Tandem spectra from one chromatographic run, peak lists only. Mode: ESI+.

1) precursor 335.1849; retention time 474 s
{335.1851, 999}; {317.1746, 826}; {257.1535, 605}; {271.1690, 600}; {215.1076, 582}; {289.1796, 531}; {299.1641, 517}; {229.1228, 505}
{243.1385, 468}; {275.1286, 442}; {145.1014, 433}; {119.0857, 425}; {157.1012, 420}; {159.1170, 419}; {171.1166, 418}; {187.1122, 410}
{201.1274, 409}; {257.1174, 396}; {183.1171, 395}; {317.1382, 384}; {173.0959, 373}; {243.1017, 349}

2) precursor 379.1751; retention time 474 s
{379.1733, 999}; {301.1430, 377}; {361.1642, 329}; {347.1486, 295}; {241.1232, 280}; {319.1538, 241}; {157.1013, 221}; {269.1176, 216}
{255.1375, 206}; {259.1313, 200}; {227.1076, 199}; {333.1680, 195}; {119.0854, 192}; {283.1334, 191}; {287.1269, 184}; {315.1581, 183}
{187.1122, 179}; {343.1534, 178}; {301.1791, 176}; {361.2021, 175}; {273.1485, 174}; {213.1275, 174}

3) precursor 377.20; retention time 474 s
{377.1965, 999}; {359.1856, 567}; {299.1638, 529}; {271.1683, 419}; {313.1790, 409}; {341.1739, 390}; {359.1500, 376}; {225.1279, 374}
{345.1327, 374}; {317.1386, 362}; {331.1866, 361}; {299.1276, 349}; {271.1348, 344}; {331.1535, 342}; {229.1232, 314}; {173.0965, 302}
{281.1538, 301}; {239.1068, 295}; {183.1162, 293}; {345.1709, 288}; {257.1544, 287}; {243.1383, 286}

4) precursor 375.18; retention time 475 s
{375.1795, 999}; {357.1700, 248}; {255.1384, 153}; {343.1543, 150}; {329.1757, 149}; {283.1691, 148}; {311.1638, 146}; {297.1486, 144}
{315.1588, 129}; {171.1161, 129}; {107.0857, 125}; {269.1541, 119}; {209.1326, 118}; {119.0856, 106}; {183.1171, 103}; {237.1282, 103}
{213.1283, 102}; {133.1012, 98}; {145.1014, 96}; {185.1330, 95}; {325.1447, 94}; {241.1226, 92}

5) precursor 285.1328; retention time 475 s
{179.0704, 999}; {225.1123, 982}; {253.1071, 722}; {193.0860, 365}; {221.0812, 269}; {239.0912, 236}; {151.0754, 208}; {165.0912, 122}
{147.0804, 122}; {149.0963, 120}; {105.0699, 118}; {207.1017, 100}; {135.0805, 87}; {175.0756, 80}; {119.0856, 79}; {123.0805, 56}
{177.0913, 46}; {133.0648, 45}; {271.1174, 41}; {211.0961, 41}; {93.0699, 33}; {107.0859, 32}

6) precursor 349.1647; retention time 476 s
{349.1638, 999}; {271.1332, 389}; {243.1378, 364}; {331.1536, 353}; {331.1909, 328}; {317.1387, 276}; {257.1537, 271}; {303.1588, 268}
{229.1228, 253}; {285.1484, 250}; {289.1432, 232}; {225.1281, 229}; {285.1846, 213}; {211.1127, 195}; {261.1480, 191}; {171.1173, 184}
{185.1326, 184}; {157.1015, 175}; {313.1429, 174}; {201.1279, 173}; {271.1683, 173}; {197.1333, 172}

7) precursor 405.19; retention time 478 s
{405.1891, 999}; {387.1763, 193}; {327.1591, 177}; {341.1763, 160}; {373.1656, 160}; {309.1478, 155}; {171.1171, 135}; {267.1378, 134}
{281.1532, 128}; {345.1700, 126}; {107.0856, 119}; {109.0648, 112}; {295.1327, 111}; {253.1227, 110}; {145.1011, 109}; {133.1015, 108}
{355.1548, 107}; {359.1860, 106}; {369.2065, 103}; {157.1013, 100}; {241.1229, 99}; {299.1619, 99}

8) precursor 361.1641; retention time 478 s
{361.1631, 999}; {343.1914, 201}; {343.1539, 192}; {315.1588, 150}; {301.1432, 148}; {283.1329, 142}; {297.1487, 137}; {241.1226, 124}
{171.1170, 119}; {255.1374, 114}; {329.1384, 113}; {325.1797, 110}; {211.1120, 102}; {315.1960, 101}; {297.1848, 99}; {269.1541, 98}
{199.1116, 97}; {237.1274, 95}; {223.1128, 94}; {283.1689, 91}; {197.1330, 90}; {195.1171, 89}

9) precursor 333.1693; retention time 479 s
{333.1689, 999}; {287.1640, 429}; {315.1587, 310}; {273.1484, 249}; {255.1385, 216}; {269.1539, 216}; {227.1420, 215}; {301.1437, 203}
{245.1539, 202}; {315.1960, 177}; {213.1276, 172}; {171.1168, 162}; {157.1012, 155}; {209.1323, 144}; {119.0856, 139}; {173.0965, 138}
{185.1332, 136}; {109.0648, 135}; {135.0806, 135}; {121.1012, 128}; {159.0809, 120}; {199.1116, 118}

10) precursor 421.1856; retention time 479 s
{421.1881, 999}; {389.1581, 162}; {283.1330, 123}; {403.1743, 123}; {133.1014, 111}; {241.1225, 108}; {297.1479, 105}; {145.1012, 104}
{269.1530, 103}; {119.0856, 103}; {325.1436, 99}; {255.1369, 98}; {311.1639, 95}; {315.1587, 95}; {361.1653, 95}; {343.1916, 94}
{187.1118, 94}; {107.0857, 93}; {403.2143, 93}; {283.1690, 91}; {199.1122, 89}; {175.0758, 88}

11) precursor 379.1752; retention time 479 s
{379.1739, 999}; {241.1229, 275}; {301.1437, 265}; {213.1280, 234}; {361.1644, 211}; {259.1328, 208}; {273.1484, 207}; {227.1073, 204}
{171.1172, 193}; {319.1519, 187}; {347.1491, 186}; {199.1116, 185}; {283.1328, 177}; {145.1014, 170}; {157.1012, 170}; {287.1277, 170}
{217.1229, 169}; {255.1386, 164}; {187.1115, 162}; {213.0916, 160}; {269.1175, 160}; {227.1434, 159}

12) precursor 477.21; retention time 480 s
{477.2145, 999}; {107.0857, 156}; {445.1872, 150}; {381.1676, 144}; {279.1375, 143}; {131.0858, 138}; {157.1016, 136}; {95.0491, 133}
{135.0805, 82}; {433.1816, 82}; {175.0752, 80}; {159.1167, 79}; {109.1012, 77}; {121.0652, 76}; {211.1117, 74}; {189.0908, 74}
{119.0854, 73}; {83.0495, 73}; {161.0959, 72}; {173.0964, 71}; {121.1012, 69}; {353.1744, 69}

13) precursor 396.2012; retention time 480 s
{336.1809, 999}; {276.1590, 956}; {262.1441, 750}; {95.0856, 617}; {145.1014, 612}; {201.0912, 595}; {217.1219, 449}; {173.0963, 440}
{301.1432, 407}; {294.1696, 335}; {361.1635, 321}; {379.1753, 301}; {182.0811, 289}; {245.1174, 289}; {157.1015, 284}; {140.0705, 258}
{234.1494, 251}; {277.1429, 237}; {185.0962, 237}; {319.1541, 223}; {122.0601, 221}; {333.1690, 219}

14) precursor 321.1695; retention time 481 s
{321.1692, 999}; {303.1587, 681}; {243.1377, 551}; {261.1480, 448}; {275.1644, 430}; {257.1534, 395}; {187.1121, 355}; {201.1277, 353}
{289.1436, 326}; {215.1428, 321}; {285.1475, 315}; {303.1953, 305}; {171.1167, 299}; {173.1325, 293}; {173.0965, 287}; {159.1164, 279}
{157.1013, 266}; {145.1016, 246}; {215.1072, 245}; {243.1018, 243}; {229.1217, 242}; {159.0807, 242}

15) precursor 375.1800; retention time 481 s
{375.1789, 999}; {357.1705, 135}; {343.1550, 130}; {329.1750, 123}; {315.1586, 116}; {297.1487, 112}; {357.2038, 108}; {171.1170, 92}
{269.1536, 87}; {283.1695, 80}; {173.0963, 75}; {197.1329, 75}; {311.1637, 71}; {241.1234, 67}; {255.1388, 67}; {223.1124, 66}
{157.1014, 64}; {195.1171, 62}; {213.1272, 62}; {95.0858, 62}; {145.1013, 62}; {325.1439, 61}

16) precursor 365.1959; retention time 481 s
{347.1857, 999}; {301.1788, 625}; {273.1845, 490}; {291.1951, 356}; {217.1226, 341}; {319.1901, 339}; {147.1169, 327}; {365.1970, 301}
{245.1174, 251}; {139.0755, 244}; {283.1693, 241}; {125.0598, 217}; {329.1751, 217}; {81.0701, 193}; {255.1737, 188}; {199.1114, 174}
{133.1012, 168}; {171.1167, 165}; {287.1639, 163}; {107.0856, 158}; {213.1276, 154}; {157.1015, 151}

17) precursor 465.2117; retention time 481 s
{465.2165, 999}; {133.1014, 297}; {95.0495, 245}; {369.1695, 222}; {107.0856, 212}; {447.1973, 207}; {203.1070, 199}; {227.1069, 196}
{183.1168, 189}; {159.1165, 184}; {355.1906, 172}; {433.1416, 143}; {187.1124, 124}; {199.1120, 122}; {313.1426, 121}; {387.1819, 120}
{309.1477, 118}; {323.1645, 117}; {105.0701, 117}; {327.1603, 116}; {95.0858, 115}; {215.1073, 115}

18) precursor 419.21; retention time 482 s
{419.2098, 999}; {341.1756, 289}; {387.1434, 263}; {143.0855, 226}; {401.1960, 216}; {171.1170, 205}; {161.0963, 194}; {323.1638, 192}
{327.1602, 188}; {239.1063, 186}; {375.1777, 184}; {387.1809, 183}; {355.1908, 181}; {383.1850, 181}; {359.1865, 178}; {281.1537, 178}
{299.1290, 176}; {157.1013, 172}; {211.1114, 167}; {107.0857, 166}; {131.0858, 166}; {313.1801, 165}

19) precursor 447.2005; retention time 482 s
{415.1739, 999}; {107.0857, 745}; {401.1963, 738}; {123.0807, 714}; {369.1707, 710}; {429.1887, 675}; {119.0856, 667}; {209.1326, 651}
{171.1176, 633}; {95.0494, 628}; {177.0914, 588}; {133.1016, 391}; {109.0647, 380}; {161.0963, 377}; {411.2206, 370}; {201.0912, 360}
{365.2119, 358}; {187.1111, 355}; {95.0856, 346}; {309.1861, 343}; {135.0805, 336}; {159.0810, 334}

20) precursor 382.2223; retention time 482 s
{347.1858, 999}; {365.1973, 529}; {301.1794, 282}; {319.1905, 245}; {273.1840, 228}; {291.1945, 156}; {329.1749, 112}; {147.1169, 97}
{139.0754, 89}; {365.1582, 89}; {319.1535, 88}; {245.1169, 83}; {195.1377, 82}; {217.1227, 82}; {305.1391, 81}; {333.1701, 77}
{333.1323, 72}; {283.1685, 71}; {119.0853, 67}; {125.0597, 66}; {287.1634, 63}; {305.1750, 60}

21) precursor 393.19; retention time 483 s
{393.1911, 999}; {315.1587, 511}; {375.1799, 483}; {269.1541, 422}; {255.1374, 364}; {297.1486, 345}; {361.1658, 340}; {343.1529, 312}
{329.1751, 312}; {145.1013, 298}; {347.1882, 296}; {315.1223, 285}; {213.1278, 278}; {357.1695, 275}; {227.1074, 265}; {287.1640, 255}
{119.0857, 254}; {149.0963, 253}; {333.1694, 248}; {301.1428, 245}; {241.1228, 241}; {259.1327, 235}

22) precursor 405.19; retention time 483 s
{405.1898, 999}; {327.1592, 146}; {373.1647, 122}; {387.1796, 121}; {267.1380, 115}; {387.2180, 115}; {157.1013, 110}; {285.1485, 107}
{121.1014, 106}; {309.1484, 103}; {281.1523, 100}; {159.1170, 100}; {145.1011, 96}; {369.1701, 96}; {295.1681, 95}; {107.0855, 91}
{211.1112, 89}; {131.0854, 86}; {295.1313, 83}; {359.1862, 82}; {197.1322, 82}; {239.1440, 82}

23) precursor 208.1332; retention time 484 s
{84.9599, 999}; {208.1333, 952}; {143.9969, 436}; {102.9703, 291}; {120.9809, 197}; {125.9863, 113}; {162.0075, 65}; {167.0131, 28}
{138.9914, 26}; {165.0786, 20}; {149.0601, 18}

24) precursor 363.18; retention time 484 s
{363.1796, 999}; {345.1702, 404}; {317.1746, 324}; {299.1642, 309}; {257.1534, 267}; {303.1591, 252}; {331.1541, 251}; {243.1382, 247}
{225.1277, 244}; {285.1479, 243}; {345.2074, 238}; {171.1172, 231}; {267.1381, 220}; {215.1077, 218}; {119.0856, 210}; {327.1590, 202}
{313.1432, 200}; {285.1842, 195}; {107.0857, 194}; {121.1011, 193}; {211.1120, 192}; {157.1021, 191}

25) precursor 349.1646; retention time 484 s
{349.1631, 999}; {331.1907, 301}; {271.1332, 280}; {331.1535, 254}; {285.1488, 240}; {229.1226, 237}; {289.1437, 235}; {243.1377, 232}
{285.1846, 221}; {317.1407, 209}; {303.1590, 207}; {159.1168, 201}; {313.1794, 200}; {317.1731, 196}; {183.1166, 180}; {197.1333, 180}
{271.1695, 180}; {171.1168, 171}; {119.0856, 170}; {211.1128, 165}; {253.1224, 165}; {187.1122, 162}

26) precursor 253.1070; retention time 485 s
{179.0705, 999}; {225.1123, 847}; {193.0862, 572}; {151.0756, 411}; {147.0805, 346}; {165.0911, 330}; {105.0700, 329}; {221.0809, 240}
{179.1062, 222}; {149.0961, 209}; {119.0856, 209}; {193.1225, 193}; {135.0808, 186}; {235.1331, 169}; {123.0805, 163}; {107.0858, 158}
{221.1167, 153}; {175.0750, 148}; {175.1119, 140}; {121.1009, 137}; {109.0644, 117}; {207.1383, 116}

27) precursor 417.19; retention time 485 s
{417.1893, 999}; {107.0856, 110}; {311.1636, 84}; {399.2175, 80}; {371.1852, 79}; {133.1010, 77}; {385.1633, 72}; {145.1010, 71}
{293.1534, 70}; {135.0808, 69}; {93.0701, 68}; {157.1008, 68}; {175.0755, 67}; {357.1695, 67}; {171.1170, 65}; {121.1015, 64}
{119.0856, 64}; {251.1432, 64}; {399.1764, 63}; {237.1281, 62}; {121.0650, 60}; {353.2125, 60}

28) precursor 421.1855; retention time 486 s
{421.1871, 999}; {389.1571, 212}; {297.1479, 147}; {343.1548, 141}; {403.1700, 141}; {283.1317, 122}; {241.1226, 108}; {297.1854, 104}
{157.1015, 103}; {119.0857, 103}; {109.0648, 100}; {159.1168, 100}; {283.1687, 97}; {121.1012, 96}; {255.1378, 94}; {311.1271, 92}
{325.1800, 92}; {131.0856, 91}; {133.1017, 91}; {315.1582, 88}; {173.0961, 87}; {371.1876, 86}

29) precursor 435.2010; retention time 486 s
{403.1786, 999}; {357.1692, 974}; {417.1905, 890}; {371.1856, 817}; {109.0650, 727}; {343.1550, 721}; {375.1798, 662}; {297.1494, 660}
{339.1607, 644}; {311.1641, 593}; {279.1389, 588}; {241.1232, 581}; {93.0701, 577}; {199.1126, 558}; {269.1539, 532}; {175.1125, 526}
{227.1076, 520}; {417.2343, 509}; {123.0807, 496}; {107.0856, 334}; {251.1443, 326}; {237.1276, 325}

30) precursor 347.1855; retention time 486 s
{347.1853, 999}; {329.1745, 573}; {283.1689, 303}; {301.1793, 273}; {287.1636, 255}; {157.1013, 254}; {227.1065, 243}; {227.1429, 236}
{241.1216, 231}; {171.1165, 225}; {311.1632, 223}; {269.1534, 221}; {287.1278, 209}; {329.1374, 192}; {183.1165, 189}; {315.1587, 187}
{241.1587, 179}; {173.0961, 179}; {135.0806, 178}; {301.1420, 175}; {213.0914, 171}; {209.1327, 170}

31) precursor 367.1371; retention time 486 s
{367.1342, 999}; {289.1433, 294}; {281.0991, 262}; {195.0637, 258}; {229.1226, 217}; {187.1120, 214}; {257.1178, 191}; {335.1492, 190}
{271.1328, 183}; {261.1478, 181}; {107.0855, 180}; {275.1278, 176}; {307.1539, 160}; {201.0913, 156}; {317.1382, 155}; {215.1070, 155}
{243.1380, 154}; {349.1645, 153}; {119.0857, 141}; {145.1013, 141}; {173.0961, 140}; {233.1177, 139}

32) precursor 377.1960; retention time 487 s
{377.1961, 999}; {359.1857, 586}; {299.1638, 542}; {313.1796, 359}; {345.1698, 352}; {257.1540, 347}; {157.1014, 321}; {285.1484, 311}
{211.1117, 309}; {341.1753, 307}; {317.1375, 306}; {271.1330, 299}; {345.1349, 297}; {229.1226, 277}; {331.1890, 274}; {211.1484, 266}
{257.1164, 264}; {281.1533, 261}; {197.1330, 258}; {121.1012, 251}; {243.1387, 251}; {299.1277, 247}

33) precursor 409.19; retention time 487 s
{409.1902, 999}; {331.1539, 311}; {243.1386, 306}; {285.1488, 270}; {271.1332, 261}; {391.1751, 255}; {95.0854, 249}; {157.1013, 239}
{377.1591, 232}; {299.1259, 229}; {257.1171, 222}; {215.1070, 220}; {201.0907, 218}; {147.0802, 215}; {349.1649, 210}; {199.1116, 210}
{313.1430, 210}; {203.1069, 206}; {317.1383, 204}; {211.1119, 203}; {159.0802, 202}; {229.1225, 197}

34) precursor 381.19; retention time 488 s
{303.1587, 999}; {243.1385, 782}; {345.1693, 724}; {159.1169, 689}; {285.1476, 658}; {229.1222, 646}; {257.1547, 606}; {349.1653, 580}
{271.1326, 573}; {173.1325, 543}; {201.1269, 536}; {187.1116, 521}; {331.1540, 500}; {173.0963, 499}; {225.1280, 476}; {157.1014, 474}
{363.1810, 463}; {109.1014, 459}; {217.1225, 458}; {109.0647, 450}; {211.1116, 443}; {201.0913, 443}

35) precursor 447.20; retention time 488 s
{415.1736, 999}; {145.1012, 929}; {429.1875, 914}; {93.0698, 895}; {123.0802, 834}; {95.0856, 812}; {171.1166, 804}; {81.0701, 798}
{267.1396, 785}; {135.0802, 781}; {383.2229, 773}; {341.1764, 730}; {109.0649, 725}; {151.0752, 719}; {109.1016, 671}; {159.0809, 473}
{327.1592, 469}; {213.0908, 444}; {323.1640, 444}; {369.1699, 435}; {183.1168, 432}; {295.1335, 428}

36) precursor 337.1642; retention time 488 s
{337.1627, 999}; {259.1330, 520}; {217.1228, 462}; {319.1542, 450}; {171.1166, 389}; {277.1433, 382}; {231.1386, 367}; {203.1062, 360}
{273.1483, 348}; {245.1170, 345}; {305.1384, 330}; {173.0965, 323}; {157.1016, 319}; {291.1601, 310}; {199.1115, 289}; {159.1174, 279}
{175.1115, 271}; {287.1282, 270}; {319.1912, 264}; {119.0857, 261}; {95.0858, 257}; {213.1279, 256}

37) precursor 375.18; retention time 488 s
{375.1794, 999}; {357.1700, 199}; {315.1588, 146}; {343.1542, 143}; {269.1540, 140}; {297.1481, 134}; {311.1638, 126}; {255.1371, 119}
{329.1746, 114}; {283.1334, 93}; {227.1077, 86}; {237.1282, 81}; {157.1012, 76}; {107.0857, 76}; {325.1452, 75}; {283.1685, 72}
{173.0968, 71}; {255.1028, 70}; {131.0859, 69}; {147.1172, 68}; {213.0912, 68}; {187.1121, 66}

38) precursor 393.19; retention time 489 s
{315.1590, 999}; {255.1377, 878}; {375.1808, 812}; {297.1485, 806}; {269.1537, 699}; {347.1857, 629}; {287.1645, 576}; {343.1553, 571}
{333.1693, 558}; {361.1655, 524}; {169.1016, 519}; {227.1436, 518}; {273.1484, 492}; {227.1073, 489}; {283.1326, 488}; {329.1747, 478}
{231.1386, 478}; {287.1273, 476}; {199.1123, 475}; {145.1014, 468}; {143.0861, 459}; {173.0964, 455}

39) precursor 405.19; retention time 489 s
{405.1895, 999}; {373.1656, 125}; {387.1771, 116}; {267.1374, 116}; {299.1643, 101}; {285.1485, 90}; {327.1599, 90}; {281.1541, 88}
{107.0857, 87}; {173.0968, 82}; {345.1707, 82}; {387.2185, 81}; {175.1118, 80}; {359.1849, 80}; {145.1013, 80}; {313.1433, 79}
{239.1439, 77}; {199.1127, 77}; {309.1478, 77}; {147.0805, 76}; {229.1222, 75}; {313.1790, 73}

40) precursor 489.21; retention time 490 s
{489.2135, 999}; {119.0857, 157}; {95.0857, 138}; {197.1330, 83}; {121.1013, 81}; {147.1173, 79}; {109.0651, 75}; {143.0854, 72}
{161.0961, 71}; {83.0493, 69}; {135.0809, 69}; {133.1010, 66}; {137.0962, 66}; {447.3463, 66}; {213.0912, 65}; {95.0491, 62}
{97.0649, 62}; {107.0854, 60}; {457.1887, 59}; {173.1328, 58}; {175.1114, 57}; {223.1481, 57}

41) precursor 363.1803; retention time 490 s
{363.1791, 999}; {345.1706, 401}; {285.1484, 312}; {299.1638, 300}; {317.1748, 292}; {331.1537, 246}; {303.1588, 238}; {267.1377, 230}
{229.1218, 218}; {243.1383, 204}; {327.1581, 196}; {239.1443, 184}; {271.1339, 170}; {271.1705, 168}; {171.1174, 165}; {257.1539, 164}
{159.1171, 155}; {225.1284, 154}; {187.1123, 152}; {197.1327, 148}; {119.0857, 147}; {183.1166, 145}

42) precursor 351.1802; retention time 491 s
{351.1800, 999}; {333.1696, 913}; {273.1486, 583}; {255.1380, 404}; {203.1073, 394}; {319.1546, 392}; {287.1645, 387}; {231.1382, 347}
{157.1013, 347}; {301.1433, 341}; {245.1532, 307}; {227.1435, 294}; {259.1333, 290}; {161.0965, 281}; {291.1598, 260}; {245.1165, 260}
{185.1328, 253}; {189.0907, 252}; {213.1275, 246}; {199.1116, 245}; {145.1014, 242}; {171.1169, 241}

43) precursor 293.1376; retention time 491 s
{293.1378, 999}; {261.1120, 976}; {233.1170, 917}; {215.1069, 881}; {243.1015, 716}; {275.1642, 580}; {173.0964, 497}; {219.1012, 450}
{159.1170, 425}; {201.0912, 401}; {275.1284, 365}; {205.1223, 365}; {145.1015, 364}; {187.1123, 356}; {141.0544, 339}; {233.1530, 320}
{159.0802, 297}; {131.0859, 292}; {215.1417, 290}; {247.1324, 281}; {177.0911, 272}; {247.1694, 264}

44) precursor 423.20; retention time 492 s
{423.2061, 999}; {345.1709, 474}; {327.1582, 456}; {267.1383, 381}; {391.1765, 367}; {313.1434, 365}; {373.1652, 353}; {257.1180, 344}
{93.0700, 340}; {225.1275, 337}; {405.1935, 325}; {95.0858, 322}; {109.0648, 321}; {183.1171, 304}; {175.1112, 302}; {299.1638, 302}
{387.1800, 301}; {173.0964, 294}; {135.0804, 294}; {391.1357, 289}; {257.1533, 287}; {281.1534, 285}

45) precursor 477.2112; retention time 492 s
{477.2141, 999}; {135.0806, 166}; {445.1823, 153}; {95.0855, 136}; {105.0700, 129}; {121.0650, 123}; {123.0805, 76}; {157.1017, 75}
{367.1549, 70}; {171.1164, 69}; {121.1011, 67}; {107.0857, 66}; {145.1014, 66}; {161.0961, 66}; {119.0855, 62}; {177.0915, 61}
{215.1049, 60}; {151.0760, 60}; {109.1012, 59}; {183.1175, 59}; {447.3457, 58}; {229.1218, 58}

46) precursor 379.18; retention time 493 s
{287.1639, 999}; {255.1381, 916}; {361.1645, 803}; {273.1480, 798}; {347.1484, 788}; {361.2018, 778}; {301.1433, 749}; {241.1225, 733}
{283.1691, 724}; {259.1326, 713}; {287.1274, 706}; {199.1117, 668}; {319.1543, 645}; {159.1171, 640}; {107.0856, 624}; {315.1955, 624}
{227.1079, 620}; {213.1266, 615}; {227.1433, 580}; {185.1326, 556}; {269.1535, 543}; {329.1385, 539}

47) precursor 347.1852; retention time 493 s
{347.1850, 999}; {329.1743, 359}; {301.1799, 257}; {269.1537, 220}; {283.1694, 197}; {287.1644, 194}; {241.1584, 194}; {157.1013, 178}
{215.1073, 163}; {227.1067, 151}; {213.1279, 149}; {199.1483, 141}; {287.1281, 139}; {241.1225, 138}; {227.1438, 137}; {329.1387, 133}
{301.1428, 127}; {311.1635, 127}; {255.1745, 127}; {171.1171, 125}; {183.1173, 125}; {185.1328, 125}

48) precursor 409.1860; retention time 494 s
{409.1909, 999}; {331.1544, 309}; {157.1016, 304}; {271.1324, 292}; {377.1589, 279}; {225.1278, 261}; {317.1388, 252}; {243.1377, 241}
{313.1430, 230}; {257.1177, 229}; {285.1481, 225}; {159.1170, 219}; {239.1068, 215}; {299.1272, 214}; {211.1126, 212}; {215.1063, 204}
{135.0804, 200}; {373.1622, 198}; {145.1014, 197}; {229.1225, 191}; {359.1492, 191}; {173.0963, 190}

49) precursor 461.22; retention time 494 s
{383.1853, 999}; {447.3472, 895}; {121.1015, 820}; {173.0965, 770}; {105.0699, 763}; {133.1016, 731}; {171.1174, 690}; {203.1071, 475}
{209.1325, 471}; {109.0654, 459}; {429.1482, 452}; {95.0492, 433}; {215.1065, 429}; {123.0807, 425}; {119.0855, 408}; {161.0953, 399}
{95.0858, 398}; {425.1951, 392}; {121.0647, 382}; {443.2090, 380}; {411.1801, 379}; {159.1164, 374}

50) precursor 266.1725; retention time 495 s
{266.1714, 999}; {234.1120, 486}; {206.1175, 215}; {164.0701, 34}; {234.0872, 34}; {119.0845, 32}; {243.0880, 31}; {220.1405, 27}
{247.9135, 26}; {216.0719, 25}; {234.1480, 24}; {218.0503, 22}

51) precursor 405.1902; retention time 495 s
{405.1895, 999}; {387.1779, 184}; {373.1671, 149}; {327.1591, 134}; {281.1537, 127}; {355.1542, 118}; {173.0966, 117}; {313.1422, 116}
{345.1699, 111}; {387.2193, 109}; {157.1011, 107}; {373.1254, 106}; {267.1374, 105}; {109.0648, 103}; {107.0856, 99}; {299.1634, 98}
{119.0857, 96}; {161.0960, 94}; {341.1752, 93}; {183.1172, 93}; {239.1436, 93}; {217.1230, 91}

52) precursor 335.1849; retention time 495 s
{335.1847, 999}; {303.1590, 716}; {317.1744, 345}; {187.1125, 296}; {215.1072, 278}; {257.1538, 275}; {271.1699, 271}; {299.1638, 266}
{243.1382, 262}; {289.1803, 257}; {257.1179, 252}; {229.1228, 250}; {171.1175, 238}; {157.1010, 236}; {201.1273, 230}; {173.1326, 218}
{159.1170, 215}; {177.0912, 195}; {261.1483, 195}; {107.0855, 193}; {317.1382, 192}; {173.0964, 185}

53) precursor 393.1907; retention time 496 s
{393.1904, 999}; {315.1599, 445}; {361.1654, 420}; {375.1804, 369}; {297.1488, 346}; {343.1530, 323}; {255.1390, 300}; {227.1066, 297}
{287.1641, 281}; {329.1750, 280}; {283.1322, 280}; {241.1220, 276}; {269.1535, 257}; {119.0856, 255}; {333.1704, 245}; {145.1015, 245}
{199.1119, 243}; {357.1693, 242}; {301.1438, 224}; {95.0855, 223}; {157.1014, 217}; {161.0963, 216}

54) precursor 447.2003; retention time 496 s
{415.1745, 999}; {157.1014, 682}; {145.1011, 672}; {173.0963, 672}; {133.1013, 634}; {369.1705, 632}; {135.0803, 620}; {123.0805, 614}
{161.0965, 610}; {323.1634, 559}; {237.0029, 395}; {211.1125, 392}; {121.1014, 377}; {95.0856, 375}; {195.1171, 373}; {327.1584, 372}
{351.1588, 368}; {201.1272, 366}; {337.1433, 364}; {323.1994, 361}; {229.1227, 359}; {411.1789, 359}

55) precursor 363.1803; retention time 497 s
{363.1795, 999}; {285.1487, 303}; {345.1696, 286}; {331.1543, 221}; {239.1431, 211}; {243.1375, 211}; {257.1542, 196}; {299.1640, 193}
{225.1279, 184}; {303.1589, 166}; {317.1749, 166}; {229.1223, 162}; {271.1327, 153}; {267.1389, 144}; {159.1175, 140}; {313.1428, 139}
{345.2069, 132}; {201.1274, 131}; {327.1591, 130}; {173.0965, 129}; {197.1329, 127}; {211.1120, 118}

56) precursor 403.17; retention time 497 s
{403.1729, 999}; {385.2025, 94}; {385.1627, 90}; {325.1804, 87}; {371.1476, 81}; {145.1012, 80}; {119.0856, 78}; {107.0857, 75}
{159.0808, 75}; {105.0699, 67}; {283.1330, 67}; {343.1541, 66}; {325.1434, 65}; {161.0961, 63}; {225.1275, 63}; {159.1174, 62}
{297.1836, 62}; {339.1958, 62}; {227.1067, 61}; {297.1469, 61}; {171.1168, 61}; {367.1894, 60}

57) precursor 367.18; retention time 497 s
{367.1774, 999}; {229.1216, 463}; {289.1431, 430}; {215.1069, 410}; {243.1377, 366}; {201.1275, 346}; {187.1119, 345}; {335.1494, 343}
{257.1165, 327}; {159.0808, 323}; {317.1389, 308}; {349.1651, 302}; {133.1012, 282}; {119.0857, 275}; {123.0807, 266}; {275.1271, 266}
{261.1493, 263}; {159.1172, 262}; {131.0856, 262}; {157.1013, 260}; {247.1327, 252}; {191.1071, 250}

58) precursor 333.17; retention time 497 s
{333.1681, 999}; {315.1586, 369}; {255.1380, 327}; {287.1646, 274}; {273.1487, 255}; {301.1445, 253}; {315.1958, 222}; {213.1265, 216}
{171.1169, 214}; {227.1426, 209}; {269.1544, 202}; {185.1322, 191}; {157.1017, 189}; {119.0860, 187}; {259.1316, 186}; {159.1170, 185}
{227.1071, 180}; {245.1542, 175}; {107.0855, 172}; {185.0963, 168}; {241.1245, 164}; {145.1012, 160}

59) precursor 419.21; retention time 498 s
{419.2078, 999}; {401.1964, 191}; {133.1013, 152}; {95.0855, 141}; {355.1902, 139}; {225.1273, 139}; {387.1811, 138}; {145.1017, 134}
{173.0961, 128}; {285.1486, 121}; {309.1480, 121}; {199.1120, 119}; {341.1744, 119}; {281.1539, 119}; {157.1012, 118}; {313.1775, 117}
{107.0856, 116}; {81.0700, 114}; {135.0804, 114}; {341.1392, 113}; {299.1622, 113}; {223.1132, 110}

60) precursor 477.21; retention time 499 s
{119.0858, 999}; {107.0855, 967}; {95.0858, 924}; {123.0805, 875}; {459.2468, 734}; {447.3462, 543}; {161.0962, 540}; {93.0700, 536}
{105.0702, 529}; {121.1013, 510}; {133.1012, 483}; {229.1223, 467}; {157.1012, 463}; {159.0814, 433}; {203.1067, 432}; {353.1758, 430}
{95.0491, 426}; {445.1893, 420}; {185.0962, 416}; {159.1159, 409}; {149.0961, 403}; {223.1124, 396}

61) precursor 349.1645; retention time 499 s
{349.1630, 999}; {331.1907, 288}; {317.1379, 273}; {285.1844, 252}; {229.1230, 242}; {271.1329, 238}; {331.1531, 235}; {289.1429, 215}
{303.1591, 215}; {243.1381, 205}; {313.1797, 201}; {171.1169, 193}; {157.1011, 189}; {257.1172, 185}; {271.1662, 183}; {187.1122, 181}
{119.0856, 179}; {159.1169, 176}; {225.1279, 174}; {173.0965, 172}; {107.0854, 170}; {285.1487, 169}

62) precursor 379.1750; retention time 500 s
{379.1739, 999}; {347.1486, 253}; {361.2024, 206}; {273.1486, 206}; {255.1380, 197}; {227.1067, 197}; {319.1525, 190}; {301.1435, 186}
{301.1797, 183}; {283.1332, 176}; {329.1382, 175}; {259.1327, 173}; {241.1226, 162}; {361.1628, 154}; {329.1754, 153}; {107.0855, 144}
{187.1118, 144}; {147.1173, 143}; {333.1699, 139}; {269.1176, 139}; {283.1703, 137}; {171.1173, 135}

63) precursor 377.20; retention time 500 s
{377.1958, 999}; {359.1857, 578}; {299.1634, 432}; {345.1703, 404}; {285.1482, 369}; {313.1794, 336}; {243.1385, 296}; {239.1428, 295}
{197.1326, 290}; {271.1330, 289}; {183.1167, 280}; {317.1374, 268}; {345.1324, 266}; {359.1482, 263}; {157.1017, 258}; {225.1275, 257}
{331.1919, 257}; {211.1484, 253}; {257.1167, 245}; {239.1071, 243}; {331.1540, 238}; {119.0855, 235}

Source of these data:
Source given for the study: environmental samples
Instrument: Q Exactive
Preparation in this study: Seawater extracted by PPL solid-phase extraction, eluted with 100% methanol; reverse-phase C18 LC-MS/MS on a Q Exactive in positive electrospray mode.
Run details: extract: PPL solid-phase extraction, methanol elution; material: seawater dissolved organic matter; method: C18 reverse phase, positive ESI, Q Exactive; latitude and longitude as deposited: 34.85 N, 121.41 W
Dataset: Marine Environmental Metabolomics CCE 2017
